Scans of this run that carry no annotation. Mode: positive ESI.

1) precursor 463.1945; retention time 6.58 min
445.182:100
431.174:61
419.210:55
419.160:70
417.192:39
413.160:39
403.178:53
401.193:53
389.158:52
385.163:77
371.185:56
371.147:61
367.191:40
367.154:63
357.171:52
357.135:51
353.176:70
353.139:43
343.155:56
343.117:42
339.160:52
325.143:72
315.159:44
315.123:37
311.128:48
307.134:47
297.148:50
253.122:39

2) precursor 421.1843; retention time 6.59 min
421.189:100
403.171:11
389.156:7
385.165:4
377.192:4
377.156:5
375.181:8
371.148:8
361.164:7
361.125:4
357.171:7
347.151:5
343.191:4
343.155:11
329.176:5
329.140:7
325.144:8
315.160:7
315.123:4
311.129:5
301.144:6
301.109:4
297.149:7
283.132:6
269.116:5
259.132:5
255.138:5
241.121:5

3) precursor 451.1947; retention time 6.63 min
433.185:69
419.177:58
419.134:51
407.162:51
405.194:46
391.178:71
377.156:66
373.167:100
359.150:86
355.155:82
345.170:45
345.137:41
341.140:73
331.151:49
327.153:57
327.125:48
323.129:45
317.140:57
313.144:90
299.129:72
295.133:47
287.128:40
285.149:45
285.111:47
271.131:48
267.138:41
243.138:44
161.096:42

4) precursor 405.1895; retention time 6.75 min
405.194:100
387.181:15
387.142:7
373.162:12
373.127:10
369.169:7
361.163:9
359.186:13
359.150:6
355.154:11
345.170:17
345.134:10
341.175:10
331.155:8
327.160:19
327.124:9
313.144:12
313.108:7
309.149:7
299.160:10
299.133:10
295.133:8
285.148:9
285.112:8
281.154:7
271.132:7
267.137:8
253.122:7

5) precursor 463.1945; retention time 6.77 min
463.199:100
445.237:3
445.179:5
431.169:6
419.210:4
419.167:2
417.192:3
413.161:2
403.175:3
401.195:3
389.157:3
385.162:4
371.183:3
371.149:3
367.155:3
357.170:3
353.175:2
353.138:3
343.154:5
339.159:4
339.122:3
329.139:2
325.143:5
315.124:2
311.128:3
297.148:3
297.112:2
245.117:2

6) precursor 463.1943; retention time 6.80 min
463.199:100
445.180:6
431.172:5
419.209:3
419.160:4
417.192:2
403.175:3
401.195:2
389.160:3
385.164:5
371.187:2
371.150:3
367.191:3
367.152:3
357.170:4
357.133:3
353.139:3
343.154:4
339.159:4
329.137:3
325.178:2
325.142:4
321.147:2
311.163:2
311.126:3
297.147:3
283.131:3
255.137:2

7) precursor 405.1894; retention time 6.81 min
405.194:100
387.182:17
373.165:12
373.127:6
361.164:8
359.187:14
359.150:6
355.155:9
345.171:16
345.135:10
341.176:10
331.155:9
327.160:20
327.124:7
313.144:12
313.107:6
309.149:8
299.163:10
299.127:9
295.133:7
285.149:10
285.111:7
281.154:7
281.116:6
271.132:8
267.137:8
257.115:6
229.122:6

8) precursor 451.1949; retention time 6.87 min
451.200:100
433.187:7
419.169:6
415.176:3
407.212:4
405.193:3
391.176:6
377.162:3
373.165:7
359.148:6
355.153:6
345.170:4
341.174:3
341.137:5
331.155:4
327.159:4
327.122:4
323.126:3
313.143:7
295.132:4
285.150:3
285.111:3
281.117:4
271.131:4
267.137:3
231.100:3
205.085:3
193.085:3

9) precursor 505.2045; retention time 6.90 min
505.208:100
487.244:2
487.190:4
473.178:3
469.227:2
461.221:6
443.209:2
431.172:2
427.216:2
427.178:2
413.156:2
399.180:2
391.193:2
385.166:2
381.170:2
371.150:2
367.191:2
367.156:2
357.136:2
271.134:2
269.154:2
247.096:2
205.087:2
191.107:2
179.107:2
177.092:2
163.076:2
153.091:2

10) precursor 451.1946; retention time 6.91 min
451.201:100
433.187:6
419.172:9
415.174:3
405.201:4
401.155:4
391.176:5
377.159:5
373.165:7
359.187:4
359.150:6
355.154:6
345.169:4
345.135:4
341.138:6
331.155:4
327.160:4
323.128:3
317.139:3
313.144:5
299.128:4
295.132:3
285.147:4
285.111:3
281.117:4
271.132:3
257.117:3
231.100:4

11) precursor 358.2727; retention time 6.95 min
358.273:100
340.195:1
340.157:1
340.121:1
330.176:1
326.141:1
312.166:1
298.184:1
298.150:1
298.112:1
270.156:1

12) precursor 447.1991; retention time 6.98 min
429.187:100
415.174:67
415.127:49
403.215:43
403.166:74
401.196:41
397.163:50
387.184:67
387.136:47
383.185:46
373.165:55
369.170:90
369.131:45
355.190:39
355.154:61
355.117:40
351.196:41
351.158:83
341.174:71
337.143:49
327.159:84
323.164:59
313.143:48
309.149:69
295.133:58
283.132:41
281.116:41
267.137:43

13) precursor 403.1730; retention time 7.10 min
403.176:100
385.203:5
385.165:14
371.188:3
371.151:6
359.185:4
357.207:5
357.170:8
353.176:3
353.139:3
343.192:4
343.156:7
341.171:6
339.197:3
339.160:3
329.176:3
329.140:3
325.181:5
325.145:6
311.165:4
311.130:5
297.149:5
283.168:3
283.132:5
269.153:4
269.117:3
265.123:3
255.137:3

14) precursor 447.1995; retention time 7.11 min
429.230:40
429.186:85
415.176:89
415.137:44
403.169:73
401.195:59
397.160:46
387.180:80
387.143:40
385.201:37
383.186:38
373.166:67
369.171:100
365.174:38
355.191:62
355.154:68
351.159:83
341.175:74
341.138:53
337.145:48
327.159:65
323.165:65
309.149:65
295.133:45
283.131:50
281.154:40
267.138:56
159.080:38

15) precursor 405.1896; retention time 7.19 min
405.192:100
387.179:13
373.165:11
373.124:6
369.168:6
359.184:10
355.153:8
345.169:13
345.133:8
341.174:7
331.152:9
327.157:13
327.122:5
313.178:5
313.142:12
313.106:5
309.147:7
299.163:8
299.127:7
295.132:6
285.147:10
285.111:5
283.168:5
281.155:5
281.116:5
271.133:7
267.138:8
257.116:6

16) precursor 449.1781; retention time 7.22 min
449.173:100
431.208:5
417.197:4
417.146:4
405.185:4
399.180:3
389.156:4
385.200:2
375.180:2
371.185:4
371.149:4
357.165:3
357.134:3
353.174:4
353.136:2
343.190:3
343.154:4
339.159:3
339.122:3
329.139:3
325.178:2
325.143:3
311.164:4
311.126:3
301.144:2
297.146:3
283.130:3
259.131:3

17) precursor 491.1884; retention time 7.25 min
473.224:94
473.176:66
459.205:73
459.153:100
447.197:98
445.186:47
431.170:47
429.227:55
415.175:51
413.198:63
399.180:63
395.184:47
385.200:45
381.170:71
367.193:46
367.152:43
357.169:48
353.174:74
353.138:48
349.180:43
339.159:53
325.143:45
289.105:45
283.132:44
149.095:48
137.095:50
133.100:48
109.064:45

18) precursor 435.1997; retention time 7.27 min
417.193:81
403.176:75
403.131:38
391.169:41
389.195:50
385.166:64
375.181:73
375.143:37
373.200:38
371.185:42
367.154:34
361.164:53
357.170:100
357.133:37
343.154:67
339.160:70
329.171:48
329.144:47
325.143:58
315.159:48
315.124:35
311.164:43
311.129:36
301.143:51
297.149:65
271.133:35
269.118:35
255.136:40

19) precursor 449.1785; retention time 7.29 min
449.172:100
431.209:4
431.167:3
417.198:3
417.145:4
413.198:3
405.187:4
403.213:2
399.180:3
389.198:3
389.157:3
375.181:3
371.186:5
371.148:3
357.174:3
357.135:3
353.175:4
353.137:3
343.190:3
339.157:3
329.174:3
325.181:3
311.164:4
311.127:3
297.148:3
293.152:3
283.132:3
203.106:2

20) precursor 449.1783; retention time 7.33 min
431.213:54
417.147:100
405.186:74
399.179:43
389.157:58
375.178:92
371.185:94
371.147:56
357.169:65
357.131:57
353.174:68
343.187:50
343.154:64
339.156:47
339.122:44
329.137:46
325.142:54
315.158:41
311.163:76
311.126:45
297.145:50
297.111:42
283.168:41
283.132:45
255.138:47
229.121:43
215.105:44
109.100:42

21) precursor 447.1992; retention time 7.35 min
447.205:100
429.186:6
415.173:6
403.213:3
403.166:3
401.192:3
397.165:3
387.179:5
385.198:4
373.165:2
369.206:3
369.170:8
355.190:3
355.155:4
351.159:4
341.176:4
341.140:3
337.147:3
327.159:4
323.164:4
313.144:3
309.148:5
295.169:3
295.128:3
285.148:3
281.154:3
271.133:3
253.123:3

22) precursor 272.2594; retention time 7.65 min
272.257:94
254.247:100

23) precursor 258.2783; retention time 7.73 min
258.278:100
242.036:1
238.041:1
228.057:1
214.041:1
114.090:1

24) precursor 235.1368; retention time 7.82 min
223.049:91
220.124:75
215.045:69
207.117:100
175.111:89
175.075:91

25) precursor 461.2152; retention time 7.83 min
443.200:95
429.193:77
429.152:57
417.227:58
417.188:44
415.211:44
411.181:45
401.196:71
387.182:41
383.183:100
369.170:99
365.176:62
355.191:63
355.154:47
351.156:69
341.176:75
337.180:50
327.159:42
323.163:62
309.150:56
299.128:40
295.170:48
295.133:48
283.169:41
283.132:43
281.118:40
213.128:42
211.112:41

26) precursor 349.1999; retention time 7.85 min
349.202:100
331.190:33
331.153:12
317.174:14
317.138:15
313.178:17
303.194:21
299.127:9
289.179:13
289.142:19
285.183:21
276.171:16
275.162:18
271.167:16
271.133:14
267.120:31
265.104:12
261.146:9
257.152:19
257.115:14
249.111:24
247.095:17
243.137:13
229.121:16
221.116:39
219.100:17
203.106:27
193.085:13

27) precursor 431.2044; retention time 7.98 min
431.210:100
413.194:8
399.180:6
387.216:4
387.177:4
385.199:5
381.169:3
371.184:7
371.149:4
367.191:4
357.169:3
353.175:8
353.136:3
343.153:4
339.195:4
339.159:6
335.164:4
329.175:3
325.179:5
325.143:5
321.148:3
311.163:6
311.127:4
307.168:4
297.147:3
293.153:4
279.137:3
185.131:3

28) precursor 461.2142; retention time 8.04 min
443.198:36
443.101:100
429.189:27
425.194:21
417.181:35
411.179:19
401.197:30
401.157:19
397.100:52
383.184:37
369.168:27
365.210:22
365.172:24
355.189:24
355.151:21
351.157:23
341.173:26
337.174:31
337.141:18
327.158:19
323.164:26
316.201:29
315.193:21
309.183:22
309.147:23
295.131:18
269.189:24
267.136:21

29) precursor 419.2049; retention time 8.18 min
419.210:100
408.000:4
401.194:6
387.180:8
383.183:4
375.216:3
375.178:5
373.202:5
369.167:5
359.189:4
359.151:4
345.170:3
341.175:9
327.197:3
327.160:8
327.124:4
313.180:5
299.163:5
299.129:5
295.168:4
285.148:3
283.169:4
281.154:4
271.170:3
267.138:5
255.139:3
253.123:3
243.138:3

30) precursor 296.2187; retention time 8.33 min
296.218:100
281.132:1
264.194:2
152.020:1

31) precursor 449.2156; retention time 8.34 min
449.222:100
431.206:3
417.191:11
413.156:4
405.223:3
399.180:3
389.199:3
373.198:3
371.188:5
367.155:3
357.169:4
353.174:4
343.153:3
339.160:5
329.173:3
329.139:3
325.178:3
325.142:3
315.158:3
311.163:4
311.126:3
297.148:3
283.169:3
241.120:3
229.120:3
191.105:3
175.073:3
161.094:3

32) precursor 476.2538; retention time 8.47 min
476.248:42
466.076:2
403.815:2
378.278:47
360.268:4
269.187:3
265.194:10
225.163:4
223.147:9
209.131:4
189.162:6
188.105:7
187.147:5
185.131:7
163.147:3
159.116:3
157.099:4
108.080:2
96.080:100

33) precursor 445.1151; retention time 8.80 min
445.115:100
430.095:1
427.250:1
427.211:1
413.194:1
401.194:1
395.182:1
385.200:1
371.187:1
367.227:1
367.190:1
353.176:1
349.181:1
339.195:1
339.158:1
335.200:1
325.180:1
321.185:1
307.168:1
301.143:1
265.158:1
251.144:1
161.131:1
135.080:1

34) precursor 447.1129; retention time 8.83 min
447.113:100
432.088:1

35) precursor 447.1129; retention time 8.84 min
447.113:100
432.087:1

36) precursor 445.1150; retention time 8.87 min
445.115:100
430.093:1
427.213:1
413.195:1
385.203:1
367.187:1
353.212:1
353.174:1
325.181:1
307.168:1
187.111:1

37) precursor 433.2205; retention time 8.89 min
418.073:62
415.174:53
401.191:85
401.153:45
397.200:48
397.162:58
389.193:53
383.183:42
373.207:60
371.220:70
365.175:40
357.171:42
355.190:91
344.198:58
341.177:60
337.183:45
327.160:46
323.165:58
313.181:51
299.166:41
295.170:48
281.154:37
267.138:38
265.159:43
233.113:100
135.080:39
123.080:39
121.101:42

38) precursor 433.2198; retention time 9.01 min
433.224:100
415.210:5
401.192:4
397.201:4
389.231:3
373.203:5
371.218:3
355.189:4
341.174:5
337.178:3
327.196:3
323.163:5
313.176:4
299.163:4
295.167:3
285.145:3
281.153:4
263.142:3
257.115:3
223.094:3
205.121:3
203.106:3
195.099:3
191.105:3
175.111:3
147.116:3
133.100:3
98.983:3

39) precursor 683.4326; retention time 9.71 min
683.439:100
600.938:7
522.063:7
503.360:6
400.925:6
353.311:7
282.242:6
278.862:6
254.854:6
244.983:6
178.137:7
137.957:6
125.890:8
121.970:6
120.867:7
105.069:6
90.896:7
84.100:5
82.911:7
70.079:5

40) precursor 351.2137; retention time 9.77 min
341.189:46
333.178:96
323.202:71
319.261:54
319.229:72
302.910:46
301.217:77
295.169:100
291.174:86
291.138:49
277.159:74
239.025:48
231.138:77
225.127:54
220.921:49
174.985:44
171.117:52
169.100:53
149.895:45
135.116:51
127.025:41
121.101:41
105.122:44
95.085:45
81.070:57

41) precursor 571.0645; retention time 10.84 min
491.139:29
489.141:28
474.117:9
463.144:28
461.145:26
435.076:100
433.078:98
409.215:64
395.198:11
363.173:10
354.160:23
353.152:29
352.145:14
350.202:83
335.178:61
326.165:10
322.134:24
321.162:44
277.122:17
277.067:9
275.024:18
273.026:19
264.150:25
237.090:44
232.124:13
198.993:23
196.995:26
163.111:10

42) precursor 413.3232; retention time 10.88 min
413.322:100
412.310:11

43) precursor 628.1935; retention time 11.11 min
619.598:80
618.813:89
591.519:89
359.026:97
301.098:83
243.892:100
199.898:89
72.954:73
62.080:67
59.979:81
59.084:65

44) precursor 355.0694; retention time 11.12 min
355.071:72
339.037:3
304.998:5
303.019:43
286.988:25
285.009:68
268.977:31
114.073:19
109.067:4
93.036:3
91.057:100
73.046:7

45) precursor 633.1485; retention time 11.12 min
633.146:30
624.556:3
597.344:3
543.440:3
542.471:3
475.349:10
406.291:79
390.298:6
266.171:100
250.177:58
248.161:47
170.951:3
170.939:3
168.963:3
127.127:3
122.872:2
116.990:3
108.892:2
63.959:2
52.953:2
52.060:3

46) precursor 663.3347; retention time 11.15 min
663.333:100
607.391:3
602.735:1
551.326:26
543.390:2
495.263:65
439.202:13
394.445:2
346.979:2
280.169:1
186.051:1
174.879:2
113.978:1
81.957:2

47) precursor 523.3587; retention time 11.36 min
523.353:100
395.399:2
313.272:7
297.151:2
274.287:2
267.119:10
245.135:2
236.125:2
224.790:2
220.940:2
211.093:28
198.251:2
196.936:2
195.125:2
193.110:2
185.024:2
143.075:2
113.940:2
56.908:2

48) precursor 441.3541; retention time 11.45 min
441.357:100
410.045:1
383.182:32
373.165:2
315.155:4
185.179:1
142.937:1
80.947:1

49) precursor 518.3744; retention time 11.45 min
503.098:2
495.882:2
473.316:27
417.254:81
372.309:3
361.191:100
338.219:3
287.771:3
114.041:3
78.080:2
56.032:3

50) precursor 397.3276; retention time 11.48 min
397.328:100
383.993:2
383.654:2
379.312:43
337.139:3
312.946:2
281.157:2
253.096:2
151.811:2
142.939:2
127.157:2
122.864:2
89.075:2

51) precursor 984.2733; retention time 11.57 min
417.040:12
363.026:18
362.028:31
361.026:83
360.027:49
359.027:64
357.066:40
356.072:16
355.068:31
344.978:12
303.058:12
303.022:14
302.062:19
301.058:76
300.061:71
299.061:99
241.092:42
240.095:37
239.094:99
227.041:19
226.044:15
225.042:42
221.085:12
169.052:12
168.056:12
167.055:100
149.044:24
91.057:42

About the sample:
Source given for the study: environmental samples
Instrument: Q Exactive
Setting: Eastern Tropical North Pacific, deep water (>500 m)
Material: deep seawater dissolved organic matter
Project: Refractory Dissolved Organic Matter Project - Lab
